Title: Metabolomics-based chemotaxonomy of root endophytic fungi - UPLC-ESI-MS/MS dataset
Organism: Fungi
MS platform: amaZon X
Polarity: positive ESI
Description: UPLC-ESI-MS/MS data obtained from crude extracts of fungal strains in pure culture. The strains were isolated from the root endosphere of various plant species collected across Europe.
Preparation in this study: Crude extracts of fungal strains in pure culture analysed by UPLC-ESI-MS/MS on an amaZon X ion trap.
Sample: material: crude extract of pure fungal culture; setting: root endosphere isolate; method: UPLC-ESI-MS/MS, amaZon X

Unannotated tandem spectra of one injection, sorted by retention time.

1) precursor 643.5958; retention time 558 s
• 267.1861 <7.9>
• 268.2616 <3.9>
• 277.2954 <3.2>
• 288.0685 <11.9>
• 295.1901 <5.7>
• 297.2466 <3.4>
• 306.1359 <5.9>
• 313.1569 <39.6>
• 314.2086 <7.7>
• 494.2605 <3.9>
• 599.2410 <14.1>
• 600.2410 <4.0>
• 607.2462 <8.0>
• 624.4959 <3.4>
• 625.2513 <100.0>
• 626.2278 <28.9>
• 627.2217 <5.0>

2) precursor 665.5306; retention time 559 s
• 328.0189 <5.5>
• 332.1769 <7.8>
• 334.9889 <6.8>
• 360.2121 <4.4>
• 443.0947 <10.5>
• 444.0815 <4.9>
• 504.1465 <10.4>
• 504.3028 <6.4>
• 516.1343 <19.8>
• 517.2031 <7.7>
• 534.2322 <100.0>
• 535.2108 <26.5>
• 536.2867 <9.1>
• 560.0888 <11.4>
• 560.2994 <7.2>
• 561.0828 <4.6>
• 621.2404 <15.4>
• 622.1544 <4.2>
• 637.1937 <7.3>
• 646.2563 <5.2>
• 647.0420 <5.1>
• 648.4261 <4.8>

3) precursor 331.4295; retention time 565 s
• 225.2023 <3.8>
• 227.1956 <9.5>
• 228.1799 <4.0>
• 257.1530 <3.7>
• 267.2101 <17.9>
• 268.2291 <4.0>
• 277.1533 <4.5>
• 285.1798 <4.4>
• 295.2068 <13.0>
• 296.2107 <3.8>
• 313.1851 <100.0>
• 314.2012 <19.9>

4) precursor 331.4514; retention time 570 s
• 227.1954 <9.5>
• 228.2373 <3.6>
• 267.1865 <17.5>
• 268.2446 <3.6>
• 277.1559 <3.6>
• 295.1906 <15.3>
• 296.2406 <3.6>
• 313.1950 <100.0>
• 314.2129 <20.7>

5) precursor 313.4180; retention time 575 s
• 159.1729 <11.0>
• 171.1189 <12.6>
• 173.1614 <10.8>
• 185.1193 <10.3>
• 197.1690 <9.8>
• 205.0971 <10.3>
• 211.1671 <18.4>
• 213.1639 <14.6>
• 225.1490 <17.3>
• 227.1741 <60.2>
• 228.1882 <29.2>
• 229.1810 <12.6>
• 239.0860 <10.0>
• 243.0809 <9.6>
• 251.1810 <9.7>
• 253.1755 <26.6>
• 257.1758 <17.8>
• 267.1854 <100.0>
• 268.2298 <14.7>
• 277.1696 <15.1>
• 295.1674 <59.1>
• 296.1771 <14.8>

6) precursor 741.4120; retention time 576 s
• 411.1584 <5.3>
• 429.1347 <4.3>
• 493.0536 <11.2>
• 659.0773 <25.1>
• 660.0129 <8.9>
• 677.0154 <100.0>
• 677.9693 <43.3>

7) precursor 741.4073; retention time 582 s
• 411.1698 <4.2>
• 429.1934 <4.0>
• 493.0225 <11.5>
• 659.0903 <18.8>
• 660.0720 <9.1>
• 676.1518 <3.5>
• 676.5303 <3.0>
• 677.0355 <100.0>
• 677.9841 <37.9>

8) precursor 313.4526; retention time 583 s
• 145.1059 <7.9>
• 157.1499 <8.0>
• 159.1419 <8.4>
• 171.1332 <8.2>
• 173.1610 <11.8>
• 187.1305 <8.9>
• 197.1422 <9.7>
• 211.1639 <21.4>
• 213.1290 <14.7>
• 225.1505 <16.3>
• 227.1620 <42.7>
• 228.1841 <36.2>
• 229.1378 <11.0>
• 231.1082 <12.8>
• 239.1070 <11.1>
• 243.1138 <12.5>
• 253.1659 <28.0>
• 257.1321 <24.5>
• 267.1872 <100.0>
• 268.1876 <12.2>
• 277.1552 <15.8>
• 295.1868 <50.6>

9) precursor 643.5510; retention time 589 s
• 274.0667 <13.1>
• 275.0404 <19.4>
• 288.0674 <4.2>
• 292.1340 <27.3>
• 293.1412 <7.7>
• 324.2134 <5.4>
• 352.1863 <13.1>
• 353.2129 <4.4>
• 370.2564 <11.3>
• 538.2404 <8.1>
• 556.2615 <9.5>
• 598.2950 <6.1>
• 599.2711 <15.2>
• 600.2607 <5.0>
• 615.1453 <5.7>
• 616.2379 <5.2>
• 624.4125 <6.0>
• 625.2880 <100.0>
• 626.2111 <70.3>
• 627.2058 <23.8>
• 628.2206 <4.8>

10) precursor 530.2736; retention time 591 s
• 175.0639 <75.4>
• 253.0364 <19.5>
• 328.0610 <9.9>
• 340.0829 <21.5>
• 341.1358 <12.0>
• 356.2340 <71.1>
• 357.2737 <15.5>
• 384.0820 <88.5>
• 385.1133 <23.9>
• 411.3074 <41.8>
• 439.1841 <37.8>
• 440.1469 <11.5>
• 481.0225 <9.4>
• 482.3837 <16.5>
• 483.0883 <100.0>
• 484.0447 <20.0>
• 510.4008 <11.2>
• 511.1814 <22.8>
• 512.0531 <17.8>
• 512.3571 <10.2>
• 513.1670 <13.7>
• 514.2298 <11.5>

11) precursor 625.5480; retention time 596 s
• 199.0445 <12.6>
• 215.1346 <8.9>
• 243.0728 <19.2>
• 257.1797 <15.9>
• 271.1309 <40.3>
• 287.1216 <38.0>
• 288.1190 <28.0>
• 303.0703 <11.7>
• 315.1223 <10.5>
• 317.1433 <12.6>
• 331.1431 <11.4>
• 347.1590 <12.0>
• 359.1643 <10.6>
• 375.1176 <52.2>
• 376.2153 <15.0>
• 391.1131 <36.1>
• 419.1244 <32.9>
• 513.1903 <100.0>
• 514.1705 <22.5>
• 553.2170 <18.8>
• 554.3073 <18.6>
• 555.3606 <8.8>

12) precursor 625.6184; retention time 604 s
• 199.1405 <13.2>
• 287.1665 <10.7>
• 290.0374 <18.9>
• 296.2323 <100.0>
• 297.2309 <13.8>
• 331.1333 <9.6>
• 375.1727 <26.8>
• 391.1302 <13.7>
• 419.1323 <11.1>
• 513.1644 <31.4>
• 535.2643 <13.1>
• 536.2165 <17.1>
• 553.3262 <13.3>
• 580.1168 <9.3>
• 583.1951 <11.2>
• 602.0587 <9.6>
• 606.3255 <21.4>
• 607.3069 <23.0>
• 608.3376 <20.8>
• 609.2020 <17.0>
• 609.4034 <10.4>
• 610.1876 <12.1>

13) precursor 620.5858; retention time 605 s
• 277.1304 <8.3>
• 309.0560 <4.0>
• 321.1237 <8.4>
• 322.2045 <5.7>
• 360.1486 <8.3>
• 491.1970 <10.4>
• 499.3351 <7.9>
• 500.3401 <8.3>
• 507.2569 <6.6>
• 515.2219 <5.0>
• 521.2640 <9.6>
• 534.2297 <97.4>
• 535.2148 <5.0>
• 546.1584 <4.2>
• 559.2370 <5.0>
• 594.3307 <4.4>
• 600.8346 <4.1>
• 601.3012 <5.2>
• 602.4536 <4.8>
• 603.2903 <100.0>
• 604.2681 <27.8>
• 605.2159 <4.9>

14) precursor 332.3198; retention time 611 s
• 227.1600 <3.8>
• 240.2698 <100.0>
• 241.2354 <13.9>
• 267.1813 <6.0>
• 295.2134 <4.5>
• 313.1774 <44.8>
• 314.1467 <9.2>

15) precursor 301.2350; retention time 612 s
• 155.0220 <7.6>
• 163.0612 <3.6>
• 171.0036 <15.3>
• 172.9905 <5.0>
• 179.9219 <3.6>
• 183.0845 <6.2>
• 185.0706 <4.4>
• 185.9874 <5.6>
• 195.0640 <3.9>
• 197.0112 <4.1>
• 197.2128 <3.8>
• 229.0704 <5.8>
• 239.1157 <4.6>
• 245.0327 <100.0>
• 246.0375 <38.0>
• 247.0076 <5.2>
• 265.2121 <12.7>
• 277.8418 <6.0>
• 281.0836 <10.9>
• 282.3216 <44.1>
• 283.2758 <12.3>
• 284.0647 <5.4>

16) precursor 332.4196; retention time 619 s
• 227.1761 <10.3>
• 240.2631 <19.9>
• 241.2889 <3.7>
• 253.1396 <3.4>
• 267.1941 <12.8>
• 268.2515 <3.2>
• 277.1905 <4.3>
• 295.2147 <13.9>
• 296.2909 <3.5>
• 313.1756 <100.0>
• 314.1791 <18.9>

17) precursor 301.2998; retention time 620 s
• 113.1468 <3.1>
• 115.1521 <5.4>
• 128.8971 <4.8>
• 189.0841 <3.5>
• 201.1325 <4.7>
• 201.9279 <3.0>
• 209.2090 <7.4>
• 212.0832 <3.3>
• 230.2282 <8.9>
• 240.2092 <3.8>
• 244.0248 <5.2>
• 245.0217 <6.1>
• 246.0234 <7.4>
• 259.7405 <6.7>
• 265.0846 <4.7>
• 273.2183 <7.0>
• 278.3354 <6.5>
• 278.8062 <5.6>
• 282.1472 <11.6>
• 282.3211 <12.6>
• 283.2276 <11.9>
• 299.2934 <100.0>

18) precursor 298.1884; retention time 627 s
• 109.1305 <6.8>
• 112.9906 <31.2>
• 125.1159 <21.8>
• 135.0518 <9.4>
• 153.0825 <15.6>
• 159.0607 <49.1>
• 180.0844 <24.0>
• 196.1461 <25.4>
• 199.0139 <21.6>
• 209.0836 <17.7>
• 212.1449 <12.4>
• 237.0790 <5.5>
• 240.1470 <14.5>
• 241.0840 <13.9>
• 242.9450 <8.1>
• 268.1495 <51.2>
• 270.2092 <13.6>
• 278.2048 <19.9>
• 279.1791 <100.0>
• 280.1469 <22.6>

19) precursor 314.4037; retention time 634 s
• 225.1685 <3.4>
• 227.1751 <7.5>
• 228.1635 <4.5>
• 253.1664 <6.6>
• 257.1243 <3.6>
• 267.1667 <15.2>
• 277.1630 <3.2>
• 295.2027 <12.5>
• 296.3127 <100.0>
• 297.2970 <21.8>

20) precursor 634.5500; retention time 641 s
• 218.0999 <7.5>
• 291.2323 <8.2>
• 308.0974 <26.3>
• 334.9327 <4.5>
• 336.1175 <36.4>
• 337.0865 <9.5>
• 354.1480 <5.4>
• 384.2697 <4.4>
• 421.1997 <25.2>
• 422.1041 <7.7>
• 449.1740 <8.4>
• 450.1795 <5.2>
• 521.2546 <76.8>
• 522.2196 <29.3>
• 523.3090 <7.5>
• 549.2148 <46.2>
• 550.2736 <8.1>
• 573.2040 <5.5>
• 615.1931 <5.3>
• 616.0974 <12.2>
• 617.2772 <100.0>
• 618.2800 <23.3>

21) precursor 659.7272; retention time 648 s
• 214.1228 <6.2>
• 232.1294 <26.7>
• 283.1266 <11.1>
• 301.1628 <4.7>
• 303.2648 <38.2>
• 304.2895 <7.7>
• 341.3045 <8.1>
• 359.3088 <17.2>
• 360.2784 <7.3>
• 377.2829 <17.3>
• 400.3207 <5.6>
• 410.2845 <5.2>
• 428.2667 <22.7>
• 429.3175 <9.4>
• 495.2784 <10.1>
• 511.3407 <5.5>
• 513.3298 <21.3>
• 624.3190 <9.5>
• 641.3796 <40.5>
• 642.3300 <100.0>
• 643.2731 <32.1>
• 644.3121 <6.8>

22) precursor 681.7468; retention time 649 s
• 332.0860 <3.6>
• 349.0963 <8.9>
• 351.1481 <3.7>
• 388.1772 <4.7>
• 405.1530 <12.3>
• 467.3058 <3.5>
• 534.3832 <6.4>
• 535.3248 <43.4>
• 536.3192 <14.3>
• 553.3206 <55.9>
• 554.3230 <24.4>
• 555.3319 <3.9>
• 566.3657 <5.9>
• 594.3102 <10.0>
• 620.3743 <4.7>
• 636.3177 <75.0>
• 637.3499 <31.1>
• 638.3605 <10.5>
• 663.4129 <5.1>
• 664.3083 <100.0>
• 665.3038 <31.3>
• 666.3051 <7.7>

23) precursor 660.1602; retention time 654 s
• 214.1406 <38.5>
• 215.1214 <14.2>
• 232.0428 <57.9>
• 233.1291 <15.0>
• 303.2675 <73.0>
• 304.2588 <11.8>
• 341.3448 <16.9>
• 359.2251 <15.6>
• 377.2982 <26.6>
• 402.2820 <11.4>
• 428.2508 <18.8>
• 430.2991 <43.0>
• 513.3884 <23.6>
• 515.3032 <24.2>
• 531.2866 <12.5>
• 532.2250 <10.3>
• 624.3376 <15.9>
• 641.1539 <27.6>
• 641.3455 <27.9>
• 642.3000 <100.0>
• 643.3286 <81.5>
• 644.3079 <75.9>

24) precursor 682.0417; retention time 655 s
• 349.2052 <11.6>
• 390.1302 <10.4>
• 405.1432 <13.6>
• 424.3087 <15.0>
• 535.2845 <39.9>
• 536.2756 <21.7>
• 537.3339 <33.8>
• 538.2900 <11.7>
• 553.3547 <46.3>
• 554.3330 <13.9>
• 555.3030 <62.8>
• 556.3679 <13.3>
• 622.4131 <12.1>
• 636.3156 <49.6>
• 637.3065 <24.3>
• 638.3274 <100.0>
• 639.3734 <35.5>
• 650.4288 <10.8>
• 664.3122 <69.9>
• 665.3575 <26.2>
• 666.3348 <87.8>
• 667.3001 <23.8>

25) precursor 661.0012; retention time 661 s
• 214.0670 <9.1>
• 232.1069 <35.8>
• 283.1575 <9.3>
• 303.2546 <31.8>
• 331.0355 <7.9>
• 359.1972 <11.8>
• 384.2658 <8.3>
• 428.3125 <18.1>
• 430.2977 <8.6>
• 431.3987 <10.6>
• 513.3246 <14.0>
• 543.3673 <18.5>
• 585.2839 <11.6>
• 623.2460 <9.1>
• 625.3195 <19.7>
• 626.4077 <13.0>
• 641.3130 <52.6>
• 642.3493 <76.3>
• 643.2940 <100.0>
• 644.3669 <52.2>
• 645.3187 <13.5>
• 659.4272 <8.4>

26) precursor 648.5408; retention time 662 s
• 218.1842 <6.9>
• 236.0724 <8.1>
• 322.1563 <24.6>
• 323.1649 <6.5>
• 336.1268 <35.6>
• 337.1272 <5.1>
• 354.1392 <5.3>
• 355.2099 <4.2>
• 363.1823 <5.2>
• 435.2186 <43.5>
• 436.2346 <16.1>
• 449.2115 <11.8>
• 463.1986 <77.5>
• 464.2005 <18.8>
• 479.1961 <4.8>
• 535.2242 <100.0>
• 536.2344 <29.8>
• 537.2208 <4.7>
• 549.2550 <40.2>
• 550.2463 <10.3>
• 576.2064 <4.1>
• 620.2538 <7.0>

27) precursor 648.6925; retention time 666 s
• 218.0776 <6.7>
• 236.0970 <6.6>
• 308.1503 <12.1>
• 322.1723 <16.2>
• 336.1475 <29.1>
• 337.1650 <8.3>
• 340.1060 <6.5>
• 350.1355 <12.2>
• 421.1754 <8.7>
• 435.2074 <41.5>
• 436.2108 <13.7>
• 449.2629 <7.6>
• 463.2467 <43.1>
• 464.1512 <9.9>
• 521.2047 <14.9>
• 522.2582 <9.8>
• 535.2073 <100.0>
• 536.2415 <32.3>
• 537.1989 <8.6>
• 549.1987 <23.4>
• 550.1920 <7.4>
• 563.2640 <18.0>

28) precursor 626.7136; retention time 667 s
• 196.1300 <34.9>
• 210.1186 <21.7>
• 211.1712 <5.2>
• 214.1683 <33.2>
• 228.1789 <7.5>
• 314.1515 <5.7>
• 385.2004 <8.9>
• 399.2085 <5.9>
• 413.2501 <9.9>
• 441.2812 <5.3>
• 499.2718 <6.3>
• 500.2810 <5.2>
• 513.2069 <15.1>
• 581.1866 <10.6>
• 593.4269 <7.9>
• 597.2269 <11.6>
• 598.2638 <19.5>
• 599.3467 <5.2>
• 607.2472 <10.5>
• 608.4232 <12.1>
• 609.4479 <8.3>
• 610.3959 <100.0>

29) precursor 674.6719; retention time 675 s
• 247.0779 <57.6>
• 248.1521 <11.5>
• 298.1036 <13.0>
• 303.2615 <30.3>
• 304.2374 <11.7>
• 341.2692 <11.3>
• 343.1964 <9.9>
• 359.1957 <19.8>
• 400.3659 <9.8>
• 428.2110 <11.8>
• 495.3853 <16.7>
• 496.3097 <9.8>
• 513.3778 <51.1>
• 514.3574 <14.5>
• 520.3470 <15.3>
• 563.3124 <11.9>
• 595.2241 <24.1>
• 629.2787 <11.1>
• 630.3598 <10.9>
• 638.3669 <9.0>
• 656.3218 <100.0>
• 657.4191 <21.1>

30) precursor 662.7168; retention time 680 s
• 218.1190 <7.5>
• 336.1466 <61.2>
• 337.1570 <13.2>
• 338.1590 <4.2>
• 354.1331 <6.9>
• 449.2372 <25.9>
• 450.2394 <8.4>
• 549.2490 <100.0>
• 550.2103 <37.7>
• 551.2410 <7.2>
